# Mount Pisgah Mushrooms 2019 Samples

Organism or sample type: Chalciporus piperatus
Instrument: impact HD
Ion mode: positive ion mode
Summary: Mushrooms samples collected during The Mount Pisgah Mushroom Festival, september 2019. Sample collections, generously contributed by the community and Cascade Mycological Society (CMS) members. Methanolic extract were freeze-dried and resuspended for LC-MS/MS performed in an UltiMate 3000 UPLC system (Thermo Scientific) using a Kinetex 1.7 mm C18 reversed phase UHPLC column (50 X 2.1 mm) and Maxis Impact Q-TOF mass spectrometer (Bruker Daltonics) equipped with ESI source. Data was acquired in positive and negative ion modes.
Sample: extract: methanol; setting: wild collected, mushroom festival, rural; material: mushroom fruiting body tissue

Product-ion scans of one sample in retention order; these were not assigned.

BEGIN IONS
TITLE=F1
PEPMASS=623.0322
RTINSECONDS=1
289.9324 48
290.9138 39
331.9431 86
351.9500 49
373.9555 40
393.9644 168
413.9702 109
415.9632 89
455.9833 173
457.9831 53
475.9906 193
477.9858 295
478.9863 39
540.0032 810
541.0055 70
558.0161 270
623.0319 999
END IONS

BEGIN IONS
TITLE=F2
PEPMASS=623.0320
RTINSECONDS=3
289.9292 44
331.9435 97
351.9510 66
393.9622 223
413.9710 111
415.9648 96
455.9819 172
457.9775 45
475.9897 174
477.9849 308
540.0045 879
541.0078 93
558.0150 281
623.0314 999
END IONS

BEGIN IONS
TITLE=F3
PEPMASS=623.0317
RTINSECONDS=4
289.9297 38
291.9266 39
331.9444 88
351.9507 75
353.9468 37
393.9628 164
413.9715 100
415.9649 96
455.9836 144
457.9761 48
475.9900 169
477.9853 289
540.0034 792
541.0057 85
558.0148 264
623.0319 999
END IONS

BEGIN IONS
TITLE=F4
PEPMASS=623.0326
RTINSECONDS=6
289.9325 47
331.9434 62
351.9515 64
393.9630 159
413.9711 90
415.9647 99
455.9820 166
457.9784 47
475.9899 187
477.9854 259
540.0035 786
541.0060 101
558.0129 253
623.0318 999
END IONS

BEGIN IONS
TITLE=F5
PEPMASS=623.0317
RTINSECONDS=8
269.9221 39
289.9309 53
331.9435 84
351.9509 72
393.9635 154
413.9688 82
415.9667 86
455.9824 158
457.9793 46
475.9895 201
477.9850 362
540.0046 822
541.0071 90
558.0165 257
559.0204 47
623.0327 999
END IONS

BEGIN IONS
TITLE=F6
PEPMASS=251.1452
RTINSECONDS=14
72.0494 269
84.0510 142
110.0336 58
112.0493 35
114.0651 73
126.0664 51
144.0774 32
154.0639 237
156.0797 130
180.0811 43
198.0935 753
199.0964 73
215.1212 115
216.1056 999
217.1091 81
233.1337 26
234.1175 49
251.1448 55
END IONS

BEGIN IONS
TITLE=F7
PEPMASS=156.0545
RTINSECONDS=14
81.0145 158
82.0226 183
83.0304 533
84.0335 22
93.0161 474
95.0314 96
110.0445 999
111.0267 22
111.0466 61
END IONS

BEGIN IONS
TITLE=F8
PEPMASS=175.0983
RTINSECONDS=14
70.0335 999
71.0168 30
71.0374 43
72.0495 31
84.0507 105
98.0331 32
112.0606 45
116.0447 85
130.0728 212
158.0710 41
175.0966 48
END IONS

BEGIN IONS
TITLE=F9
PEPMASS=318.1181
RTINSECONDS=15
81.0053 101
95.0318 669
96.0172 114
109.0357 109
110.0448 344
124.0620 125
126.0309 114
135.9536 129
156.0544 236
190.0784 999
194.0738 200
196.8583 138
202.0809 129
212.8334 103
220.0900 209
236.0861 121
238.1027 440
256.1113 133
END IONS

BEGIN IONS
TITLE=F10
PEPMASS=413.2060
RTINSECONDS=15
135.9513 66
149.9708 39
151.9274 39
174.8775 43
196.8596 77
198.0926 263
212.8359 42
216.1058 999
217.1070 178
232.1028 56
232.9068 52
233.0499 58
234.1184 295
235.1240 61
258.0908 43
377.1810 94
395.1939 53
413.2065 224
END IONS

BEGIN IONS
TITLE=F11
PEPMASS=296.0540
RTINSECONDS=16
86.0670 219
88.0107 53
104.0792 999
105.0817 43
116.0439 193
118.0602 47
161.0460 40
161.9735 160
166.0524 40
209.1078 39
210.1018 39
212.1116 106
230.1237 249
236.9783 258
238.1290 62
258.1192 60
276.1333 44
296.0541 79
END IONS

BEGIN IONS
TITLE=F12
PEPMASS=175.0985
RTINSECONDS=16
70.0335 999
71.0375 47
84.0515 95
97.0525 25
98.0323 56
112.0615 37
114.0649 36
116.0454 33
128.0820 52
130.0721 274
130.0978 60
131.0573 28
158.0717 62
175.1009 39
END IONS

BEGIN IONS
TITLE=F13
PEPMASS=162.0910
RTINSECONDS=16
79.0238 46
84.9990 863
102.0639 999
103.0118 823
128.0835 103
145.0671 63
160.0876 128
162.0911 896
END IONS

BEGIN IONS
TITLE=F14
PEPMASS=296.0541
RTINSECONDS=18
85.0007 41
86.0667 194
104.0799 999
105.0837 39
116.0445 67
138.0335 42
143.0351 49
157.0804 38
161.0456 72
161.9725 108
166.0775 38
212.1094 48
230.1224 208
236.9769 248
238.1289 148
258.1216 82
276.1309 62
296.0550 127
END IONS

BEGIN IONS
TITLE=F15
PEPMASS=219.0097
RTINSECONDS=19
70.0328 140
82.0347 173
84.0151 149
84.0513 122
84.9990 999
87.0141 136
102.0285 152
112.0117 197
126.0310 198
128.0443 131
130.0610 131
132.0554 117
138.0321 216
144.0428 271
144.0796 127
156.0430 173
158.0596 150
188.0895 148
END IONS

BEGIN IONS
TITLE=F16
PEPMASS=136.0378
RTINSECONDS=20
91.9958 179
94.0116 68
109.0239 55
119.0095 999
120.0121 73
136.0378 585
END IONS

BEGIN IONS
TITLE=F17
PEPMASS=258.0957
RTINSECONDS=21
71.0408 35
82.0348 24
86.0668 275
98.9567 144
100.0479 48
104.0796 681
105.0824 25
112.0243 39
124.0141 775
124.9748 999
125.0169 55
126.0400 56
166.0417 128
184.0538 684
185.0578 32
242.1250 43
258.0960 65
END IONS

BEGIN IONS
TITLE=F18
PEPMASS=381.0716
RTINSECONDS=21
98.0331 390
116.0452 593
130.0254 915
132.0783 423
136.0392 857
137.0228 438
138.0323 586
144.0437 494
150.0695 449
162.0553 476
188.0732 382
198.0941 474
203.0341 529
216.1068 999
261.0576 426
297.1322 902
331.1562 819
378.2023 565
END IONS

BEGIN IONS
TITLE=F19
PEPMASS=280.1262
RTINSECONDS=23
84.0510 131
86.0671 99
112.0129 99
114.0650 82
120.0547 275
136.0383 84
143.0340 98
146.0371 80
148.0162 270
150.0675 97
152.0342 304
161.0463 164
196.0773 76
198.0938 339
216.1058 999
217.1092 105
244.1028 382
262.1141 220
END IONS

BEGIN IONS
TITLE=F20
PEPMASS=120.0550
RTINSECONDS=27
65.0058 36
77.0077 478
78.0122 53
91.0253 499
92.0285 81
93.0414 26
95.0206 207
96.0239 23
102.0181 99
103.0267 999
104.0296 146
105.0170 340
106.0206 30
118.0388 96
120.0552 117
END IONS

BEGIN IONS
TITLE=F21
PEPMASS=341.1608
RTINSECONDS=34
84.0507 45
120.0550 121
152.9958 999
153.9995 60
154.9573 242
160.0545 42
166.0644 38
170.0241 38
236.0756 82
238.0366 25
238.0913 23
297.1689 22
341.1609 406
END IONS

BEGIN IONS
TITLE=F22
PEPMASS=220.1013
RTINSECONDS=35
86.0677 102
90.0260 140
95.0215 95
97.9962 186
105.0425 999
106.0447 133
118.0389 141
119.0470 145
120.0557 106
124.0507 257
130.0408 156
132.0559 177
158.0748 178
172.0907 93
176.0851 140
188.0867 342
189.0942 167
202.1013 157
END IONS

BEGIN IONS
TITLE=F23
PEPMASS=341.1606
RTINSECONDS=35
84.0508 33
120.0549 70
152.9958 999
153.9991 73
154.9574 297
166.0638 22
170.0237 53
236.0755 85
238.0368 30
238.0917 25
282.0853 22
341.1604 423
END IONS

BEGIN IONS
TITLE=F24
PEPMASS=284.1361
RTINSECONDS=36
70.0328 27
100.0476 70
103.0272 42
105.0425 999
106.0458 78
120.0550 37
134.0719 231
152.0116 29
152.9957 419
153.9997 31
164.0856 29
170.0240 45
206.0979 25
221.0746 65
222.0598 34
248.1127 171
266.1243 568
267.1279 78
END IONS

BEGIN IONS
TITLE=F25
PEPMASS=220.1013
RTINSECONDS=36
86.0668 119
90.0262 95
96.0522 83
97.9952 123
105.0424 999
106.0461 73
122.0711 126
124.0507 328
130.0411 87
132.0569 162
142.0629 78
143.0503 77
158.0744 87
170.0744 90
176.0862 100
184.0772 91
188.0872 240
202.1030 129
END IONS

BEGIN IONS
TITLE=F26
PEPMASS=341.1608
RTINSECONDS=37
84.0510 42
104.0794 26
120.0551 33
144.1149 24
152.9957 999
153.9991 58
154.9575 454
155.9608 21
160.0532 26
164.9974 26
170.0236 65
171.9856 34
182.0245 21
236.0751 108
238.0374 52
238.0919 23
297.1696 21
341.1604 414
END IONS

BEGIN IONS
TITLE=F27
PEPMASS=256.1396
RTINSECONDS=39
82.0350 311
96.0522 63
100.0478 999
101.0508 55
104.0793 56
105.0418 195
109.0391 44
114.0651 125
121.0749 59
123.0550 157
124.9751 98
145.0781 124
154.0646 82
163.0903 91
166.0661 128
184.0543 51
238.1283 128
256.1396 108
END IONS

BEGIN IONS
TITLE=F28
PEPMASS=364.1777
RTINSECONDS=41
84.0143 70
91.0256 84
129.0426 72
130.0251 154
131.0250 61
131.0610 428
141.0459 65
144.0346 70
147.0573 362
159.0584 279
161.0741 85
168.0452 70
187.0557 999
188.0603 125
189.0713 97
256.1558 89
281.1368 59
331.1911 56
END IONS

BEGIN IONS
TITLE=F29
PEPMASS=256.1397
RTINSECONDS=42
72.0493 49
79.0237 31
82.0351 315
96.0521 78
100.0479 999
101.0516 41
104.0792 39
105.0428 219
114.0652 115
121.0757 67
123.0559 115
124.9748 76
145.0785 75
154.0642 74
163.0900 57
166.0649 94
238.1280 69
256.1402 95
END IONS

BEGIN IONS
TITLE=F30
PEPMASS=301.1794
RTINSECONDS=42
145.0778 84
152.9962 66
157.0680 58
170.0754 124
171.0834 613
172.0904 377
182.0775 57
185.1000 179
186.1057 52
196.0934 78
197.1010 159
198.1073 62
200.1248 999
201.1285 105
211.1172 57
226.1421 512
227.1468 65
301.1777 64
END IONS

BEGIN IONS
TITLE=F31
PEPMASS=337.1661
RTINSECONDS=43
84.0509 32
105.0431 28
149.0007 999
150.0039 78
152.9954 148
160.0542 32
164.0121 40
164.9973 50
166.0282 64
175.1229 33
203.0621 41
232.0799 77
234.0972 33
236.0758 36
247.0556 23
278.0894 25
321.1326 27
337.1653 491
END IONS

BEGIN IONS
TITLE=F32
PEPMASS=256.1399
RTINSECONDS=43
72.0488 49
82.0351 321
96.0523 56
100.0477 999
101.0514 52
104.0797 36
105.0425 303
114.0653 148
120.0544 38
121.0756 49
123.0550 138
124.9747 41
145.0785 66
154.0634 45
163.0887 73
166.0642 60
238.1273 57
256.1401 63
END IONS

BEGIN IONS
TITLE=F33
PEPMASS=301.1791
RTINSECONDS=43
117.0436 49
119.0597 54
145.0773 94
152.9957 52
157.0670 64
170.0760 131
171.0834 680
172.0906 350
185.1002 156
196.0929 84
197.1014 152
198.1076 53
200.1249 999
201.1281 118
211.1175 57
226.1425 512
227.1454 72
301.1772 50
END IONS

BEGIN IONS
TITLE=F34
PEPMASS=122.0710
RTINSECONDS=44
77.0079 491
78.0106 30
79.0237 362
80.0270 48
95.0206 188
103.0267 689
104.0310 88
105.0176 362
105.0427 999
106.0205 39
106.0459 110
END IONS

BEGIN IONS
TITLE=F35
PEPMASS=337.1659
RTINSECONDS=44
84.0508 31
105.0422 23
136.0151 22
149.0008 999
150.0039 80
152.9957 136
163.0267 25
164.0123 40
164.9969 53
166.0288 65
170.0243 24
203.0634 60
232.0810 89
234.0957 36
236.0761 30
278.0881 33
321.1333 29
337.1658 450
END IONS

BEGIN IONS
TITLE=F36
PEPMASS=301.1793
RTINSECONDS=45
119.0599 52
145.0777 89
157.0677 57
158.0742 50
170.0756 139
171.0835 701
172.0908 379
182.0772 55
185.1003 179
196.0934 77
197.1010 162
198.1068 60
200.1250 999
201.1286 129
211.1183 56
226.1425 535
227.1461 65
301.1778 54
END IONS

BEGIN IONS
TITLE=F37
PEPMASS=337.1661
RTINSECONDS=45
84.0511 37
149.0008 999
150.0043 72
152.9958 129
164.0125 45
164.9969 44
166.0283 66
170.0238 20
175.1238 21
203.0633 47
232.0805 83
234.0969 34
236.0754 36
260.0781 20
278.0892 28
293.1732 20
321.1341 25
337.1660 450
END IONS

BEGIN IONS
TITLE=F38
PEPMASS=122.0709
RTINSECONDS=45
77.0078 622
78.0109 50
79.0236 394
80.0271 42
95.0206 209
103.0267 748
104.0304 94
105.0182 357
105.0425 999
106.0215 39
106.0460 129
END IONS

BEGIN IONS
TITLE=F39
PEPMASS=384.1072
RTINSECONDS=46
136.0378 109
162.0558 209
163.0577 23
188.0377 128
192.0325 124
193.0347 21
206.0500 103
234.0463 140
252.0579 999
253.0615 100
384.1065 31
END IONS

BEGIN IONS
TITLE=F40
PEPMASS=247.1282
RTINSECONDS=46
115.0280 23
117.0438 32
118.0394 368
119.0431 32
142.0418 61
143.0494 92
144.0574 295
145.0607 26
146.0370 999
147.0406 74
170.0390 118
188.0511 376
189.0549 45
END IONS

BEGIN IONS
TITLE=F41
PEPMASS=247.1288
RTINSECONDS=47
115.0281 27
117.0424 29
118.0392 372
119.0425 31
142.0414 60
143.0494 107
144.0574 293
145.0609 26
146.0368 999
147.0400 74
170.0392 127
188.0512 384
189.0545 37
END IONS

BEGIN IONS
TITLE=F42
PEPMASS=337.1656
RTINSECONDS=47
84.0510 33
149.0006 999
150.0036 63
152.9957 122
163.0271 22
164.0137 36
164.9975 49
166.0286 72
175.1234 26
203.0632 52
232.0806 81
234.0968 36
236.0751 31
247.0575 21
278.0881 22
293.1727 28
321.1334 26
337.1655 462
END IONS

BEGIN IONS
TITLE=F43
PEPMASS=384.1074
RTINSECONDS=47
136.0376 125
154.0641 26
162.0560 181
163.0585 26
166.0292 22
188.0375 106
192.0329 132
206.0491 93
234.0462 126
252.0575 999
253.0606 90
384.1074 28
END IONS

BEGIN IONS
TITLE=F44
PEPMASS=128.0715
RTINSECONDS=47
84.0156 672
91.0288 504
94.0371 495
102.0173 345
103.0262 327
115.0268 713
116.0335 422
117.0446 999
120.0564 472
126.0222 372
END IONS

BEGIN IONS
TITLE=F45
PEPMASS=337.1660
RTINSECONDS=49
84.0508 37
121.0026 21
136.0149 21
149.0006 999
150.0038 68
152.9956 110
163.0237 26
164.0128 41
164.9964 51
166.0283 68
203.0625 42
232.0806 84
234.0965 34
236.0755 32
278.0887 25
293.1717 24
321.1345 26
337.1656 470
END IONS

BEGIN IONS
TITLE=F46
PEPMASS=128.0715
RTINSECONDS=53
83.0192 369
84.9296 345
91.0242 288
103.0266 264
105.0139 305
115.0282 999
116.0354 450
117.0453 420
120.0549 311
END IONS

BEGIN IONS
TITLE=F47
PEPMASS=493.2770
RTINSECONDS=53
144.0573 29
146.0368 126
188.0513 999
189.0545 138
247.1286 225
248.1317 36
END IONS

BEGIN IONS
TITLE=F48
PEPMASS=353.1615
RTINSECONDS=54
84.0510 69
120.0555 30
130.0614 123
146.9845 232
164.0130 37
164.9968 473
165.9994 27
176.0143 25
189.1402 151
230.0647 104
232.0802 42
276.0732 35
291.1571 66
335.1496 999
336.1531 172
337.1573 22
353.1610 385
END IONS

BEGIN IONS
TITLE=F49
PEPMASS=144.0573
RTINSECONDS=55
77.0079 25
89.0088 76
90.0169 70
91.0250 329
92.0294 24
95.0203 18
103.0263 41
105.0170 26
115.0278 830
116.0332 172
117.0325 492
118.0387 118
127.0289 154
128.0267 81
129.0314 59
141.0334 18
142.0417 213
144.0568 999
END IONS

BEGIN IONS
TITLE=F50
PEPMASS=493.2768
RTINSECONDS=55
144.0579 30
146.0368 136
188.0511 999
189.0548 146
247.1285 258
248.1333 42
END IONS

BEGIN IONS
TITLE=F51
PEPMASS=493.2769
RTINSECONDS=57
144.0578 28
146.0368 135
188.0511 999
189.0545 131
247.1284 239
248.1324 42
END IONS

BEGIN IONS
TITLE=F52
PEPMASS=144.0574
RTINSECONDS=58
77.0078 37
89.0089 52
90.0167 55
91.0252 326
92.0293 21
95.0204 16
102.0188 20
103.0263 63
105.0176 28
115.0279 780
116.0331 175
117.0324 568
118.0391 92
127.0292 163
128.0258 113
129.0307 48
142.0417 177
144.0569 999
END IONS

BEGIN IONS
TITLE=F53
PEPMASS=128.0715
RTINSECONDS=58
80.0188 213
91.0258 238
94.0353 345
95.0215 127
103.0269 196
106.0375 145
115.0273 999
116.0359 245
117.0435 538
118.0361 159
119.0629 117
120.0544 399
END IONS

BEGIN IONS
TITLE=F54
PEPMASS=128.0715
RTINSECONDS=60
74.9930 122
84.9282 154
89.0117 90
94.0372 129
102.0160 119
103.0253 143
105.0183 83
115.0282 999
116.0355 276
117.0427 408
118.0408 149
120.0535 227
END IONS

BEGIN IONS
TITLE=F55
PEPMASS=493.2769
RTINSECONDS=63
144.0571 30
146.0367 115
188.0511 999
189.0543 142
247.1290 254
248.1323 48
END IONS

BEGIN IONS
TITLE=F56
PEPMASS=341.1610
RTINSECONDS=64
84.0507 37
144.1147 22
152.9958 999
153.9996 80
170.0240 161
182.0255 56
236.0755 257
237.0796 26
238.0907 33
297.1689 36
341.1606 446
END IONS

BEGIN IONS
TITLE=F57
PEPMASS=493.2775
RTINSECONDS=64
144.0573 34
146.0368 126
188.0512 999
189.0546 145
247.1289 229
248.1319 36
END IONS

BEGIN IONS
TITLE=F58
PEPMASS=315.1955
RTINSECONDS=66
110.0445 121
130.0408 119
144.0574 63
145.0783 60
156.0551 91
170.0753 82
171.0833 558
172.0908 339
185.1004 143
195.0853 91
196.0927 75
197.1013 116
198.1086 84
200.1249 999
201.1286 135
224.1267 86
226.1428 417
227.1453 72
END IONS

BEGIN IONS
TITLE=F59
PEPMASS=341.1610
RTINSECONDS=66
84.0512 95
130.0621 89
134.0002 37
144.0573 123
152.0113 49
152.9959 999
153.9983 82
164.9989 49
168.9745 64
170.0239 168
175.1228 55
182.0245 60
189.1403 88
236.0758 301
238.0911 40
251.1406 38
322.1649 38
341.1606 486
END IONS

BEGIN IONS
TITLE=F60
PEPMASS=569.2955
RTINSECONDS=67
144.0576 23
146.0367 78
188.0512 999
189.0543 123
247.1287 427
248.1319 83
END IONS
